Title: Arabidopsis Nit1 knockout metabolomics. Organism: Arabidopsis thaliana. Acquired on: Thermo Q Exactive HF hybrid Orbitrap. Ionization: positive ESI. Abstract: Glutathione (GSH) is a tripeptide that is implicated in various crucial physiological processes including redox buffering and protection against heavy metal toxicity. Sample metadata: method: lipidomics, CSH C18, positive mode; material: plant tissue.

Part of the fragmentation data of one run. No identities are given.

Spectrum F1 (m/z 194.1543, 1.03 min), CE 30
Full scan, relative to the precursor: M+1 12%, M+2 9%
98.061	15
104.071	15
135.044	54
194.154	999

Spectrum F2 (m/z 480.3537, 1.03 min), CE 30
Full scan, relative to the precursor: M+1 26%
159.083	692
164.879	587
219.269	999
480.351	864

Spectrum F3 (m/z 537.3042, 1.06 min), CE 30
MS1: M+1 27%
134.320	11
203.053	9
219.263	8
537.304	999

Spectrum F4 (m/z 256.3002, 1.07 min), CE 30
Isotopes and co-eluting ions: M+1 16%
214.109	12
256.300	999

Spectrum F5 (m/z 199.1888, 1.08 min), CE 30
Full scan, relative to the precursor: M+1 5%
74.097	15
84.960	8
100.076	9
199.189	999

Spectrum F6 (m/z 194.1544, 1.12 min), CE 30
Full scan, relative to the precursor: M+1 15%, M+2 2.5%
98.060	11
104.071	14
135.044	46
194.154	999

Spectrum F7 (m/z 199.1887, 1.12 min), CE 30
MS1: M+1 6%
74.097	13
84.960	8
100.076	8
199.189	999

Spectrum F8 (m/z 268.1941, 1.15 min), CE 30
167.069	14
183.093	39
184.096	46
211.123	999
253.170	124
268.193	948

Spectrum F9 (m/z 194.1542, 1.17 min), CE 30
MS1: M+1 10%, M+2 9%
98.060	14
104.071	15
135.044	47
194.154	999

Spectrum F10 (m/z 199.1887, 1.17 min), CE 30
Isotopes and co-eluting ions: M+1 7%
74.097	14
199.189	999

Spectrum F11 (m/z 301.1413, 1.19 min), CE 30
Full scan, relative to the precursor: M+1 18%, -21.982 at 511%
245.079	9
301.142	999

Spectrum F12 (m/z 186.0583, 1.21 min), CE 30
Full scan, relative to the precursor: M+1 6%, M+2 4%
93.058	13
106.065	62
168.048	21
186.058	999

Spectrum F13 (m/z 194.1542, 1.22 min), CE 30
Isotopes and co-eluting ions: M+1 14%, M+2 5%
98.060	16
104.071	12
135.044	43
194.154	999

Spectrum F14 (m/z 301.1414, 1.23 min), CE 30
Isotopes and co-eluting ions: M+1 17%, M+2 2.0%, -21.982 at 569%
213.916	37
301.142	999

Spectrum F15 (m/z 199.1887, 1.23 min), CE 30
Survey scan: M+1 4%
74.097	21
100.076	10
199.189	999

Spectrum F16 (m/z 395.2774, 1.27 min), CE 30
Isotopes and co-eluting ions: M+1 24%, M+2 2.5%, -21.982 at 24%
212.597	16
395.277	999

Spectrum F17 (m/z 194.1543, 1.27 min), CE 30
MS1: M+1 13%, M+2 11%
98.060	13
104.071	19
129.073	7
135.044	49
194.154	999

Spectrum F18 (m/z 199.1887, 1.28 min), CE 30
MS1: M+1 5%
74.097	18
199.189	999

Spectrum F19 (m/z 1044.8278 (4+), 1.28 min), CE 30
70.065	769
72.081	590
86.097	732
120.081	821
169.097	304
183.150	575
211.144	709
270.182	355
280.165	203
298.177	243
310.212	366
342.113	254
360.123	546
367.234	313
378.134	206
480.318	253
507.191	251
544.313	201
753.288	229
866.372	999
867.374	424
923.214	349
923.543	548
923.876	516
1022.087	255
1095.124	268
1095.621	342
1096.127	209
1144.660	207
1145.150	298
1229.711	365
1230.208	582
1230.706	428
1384.296	275
1384.794	517
1385.292	356

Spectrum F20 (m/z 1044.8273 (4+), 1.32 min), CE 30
70.065	975
72.081	688
86.097	796
120.081	999
169.097	367
183.149	702
185.092	237
211.144	800
270.181	392
280.166	227
282.181	204
298.177	204
310.213	386
342.112	307
360.123	626
367.235	381
378.133	233
480.319	250
507.191	286
544.313	217
753.287	230
866.372	967
867.374	372
923.216	306
923.544	618
923.874	449
1095.125	237
1095.621	313
1144.659	214
1145.154	278
1229.711	343
1230.206	508
1230.703	310
1384.298	254
1384.796	428
1385.296	312

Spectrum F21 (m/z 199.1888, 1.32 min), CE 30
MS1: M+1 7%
74.097	16
100.076	7
199.189	999

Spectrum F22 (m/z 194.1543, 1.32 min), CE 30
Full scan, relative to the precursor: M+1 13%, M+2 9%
98.060	13
104.071	12
135.044	44
194.154	999

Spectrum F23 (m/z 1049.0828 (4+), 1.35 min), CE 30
70.065	983
72.081	659
86.097	882
120.081	951
169.097	410
183.150	809
185.092	304
190.054	860
211.144	885
270.181	481
310.214	447
367.235	472
374.138	432
480.318	310
880.388	999
881.389	499
923.221	332
923.546	841
923.878	823
924.207	382
1022.088	310
1095.131	292
1095.620	544
1096.120	350
1104.971	323
1144.663	333
1145.155	590
1145.645	336
1229.713	363
1230.206	773
1230.706	620
1231.205	292
1384.302	276
1384.795	776
1385.297	716
1385.796	316

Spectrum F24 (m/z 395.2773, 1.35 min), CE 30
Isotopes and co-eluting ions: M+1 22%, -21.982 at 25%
213.809	19
395.277	999

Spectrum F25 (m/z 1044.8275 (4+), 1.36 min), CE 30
70.065	647
72.081	464
86.097	592
120.081	704
169.097	247
183.150	540
211.144	596
270.182	256
310.213	298
342.112	215
360.123	531
367.234	299
378.134	178
480.319	203
507.193	220
753.284	209
866.373	999
867.374	425
923.216	343
923.546	657
923.875	569
924.204	238
1021.584	179
1022.086	240
1095.123	268
1095.620	347
1096.120	298
1104.970	179
1144.667	218
1145.156	341
1229.715	405
1230.207	631
1230.706	421
1384.301	279
1384.797	514
1385.297	413

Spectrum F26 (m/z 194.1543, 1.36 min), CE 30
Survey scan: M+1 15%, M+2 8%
98.060	12
104.070	14
135.044	51
194.154	999

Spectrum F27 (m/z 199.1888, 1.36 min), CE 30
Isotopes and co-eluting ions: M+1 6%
74.097	13
199.189	999

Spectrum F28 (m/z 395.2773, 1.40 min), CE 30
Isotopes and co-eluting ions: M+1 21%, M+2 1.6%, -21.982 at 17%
395.277	999

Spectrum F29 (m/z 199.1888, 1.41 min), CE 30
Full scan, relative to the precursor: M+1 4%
74.097	16
199.189	999

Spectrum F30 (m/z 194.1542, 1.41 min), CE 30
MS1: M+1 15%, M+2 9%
98.060	16
104.070	14
135.044	43
194.154	999
